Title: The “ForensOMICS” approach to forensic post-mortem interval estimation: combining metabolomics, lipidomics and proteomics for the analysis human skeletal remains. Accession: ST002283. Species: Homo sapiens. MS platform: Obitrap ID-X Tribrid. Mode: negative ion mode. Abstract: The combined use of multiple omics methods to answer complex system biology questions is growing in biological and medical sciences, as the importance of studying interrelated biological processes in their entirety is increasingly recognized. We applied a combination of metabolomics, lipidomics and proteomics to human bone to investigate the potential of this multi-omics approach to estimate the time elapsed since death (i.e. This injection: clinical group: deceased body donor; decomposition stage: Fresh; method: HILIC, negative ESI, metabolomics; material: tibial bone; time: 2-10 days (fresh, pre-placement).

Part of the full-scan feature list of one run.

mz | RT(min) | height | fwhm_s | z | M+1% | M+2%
960.727 | 8.07 | 4.0e4 | 5 | - | - | -
1093.864 | 8.07 | 3.9e4 | 5 | - | - | -
977.726 | 8.08 | 1.7e5 | 14 | - | - | -
1001.689 | 8.08 | 1.6e5 | 31 | - | - | -
837.664 | 8.08 | 1.1e5 | 7 | 1 | 40 | -
700.526 | 8.08 | 6.8e4 | 5 | - | - | -
1012.768 | 8.08 | 6.0e4 | 20 | - | - | -
455.248 | 8.08 | 5.8e4 | 26 | - | - | -
368.245 | 8.08 | 5.1e4 | 15 | - | - | -
867.614 | 8.08 | 4.5e4 | 13 | - | - | -
832.450 | 8.08 | 4.4e4 | 10 | - | - | -
862.675 | 8.09 | 1.8e5 | 6 | 1 | 49 | -
829.578 | 8.09 | 1.7e5 | 5 | 1 | 51 | -
1062.708 | 8.09 | 6.2e4 | 14 | - | - | -
885.564 | 8.09 | 5.7e4 | 5 | 1 | 65 | -
897.566 | 8.09 | 5.6e4 | 3 | - | - | -
380.271 | 8.09 | 5.4e4 | 34 | - | - | -
1073.817 | 8.09 | 4.5e4 | 8 | - | - | -
720.407 | 8.09 | 3.9e4 | 12 | - | - | -
985.749 | 8.10 | 2.2e5 | 12 | 1 | 51 | -
1041.717 | 8.10 | 1.8e5 | 14 | - | - | -
813.622 | 8.10 | 1.5e5 | 11 | 1 | 53 | -
797.602 | 8.10 | 1.2e5 | 5 | - | - | -
1016.699 | 8.10 | 7.2e4 | 13 | - | - | -
799.606 | 8.10 | 4.0e4 | 6 | - | - | -
960.681 | 8.11 | 1.7e5 | 22 | - | - | -
904.654 | 8.11 | 9.6e4 | 8 | - | - | -
1081.865 | 8.11 | 8.7e4 | 5 | 1 | 59 | -
1071.731 | 8.11 | 7.7e4 | 28 | - | - | -
952.671 | 8.11 | 7.4e4 | 23 | - | - | -
1037.708 | 8.11 | 7.3e4 | 13 | 1 | 82 | -
1195.949 | 8.11 | 6.5e4 | 6 | 1 | 61 | -
932.684 | 8.11 | 4.0e4 | 11 | - | - | -
929.682 | 8.12 | 1.8e5 | 6 | 1 | 60 | -
944.726 | 8.12 | 1.6e5 | 12 | - | - | -
978.729 | 8.12 | 1.3e5 | 10 | - | - | -
1028.708 | 8.12 | 1.1e5 | 20 | - | - | -
1007.692 | 8.12 | 8.7e4 | 6 | 1 | 65 | -
976.677 | 8.12 | 8.1e4 | 17 | - | - | -
821.574 | 8.12 | 8.1e4 | 3 | 1 | 41 | -
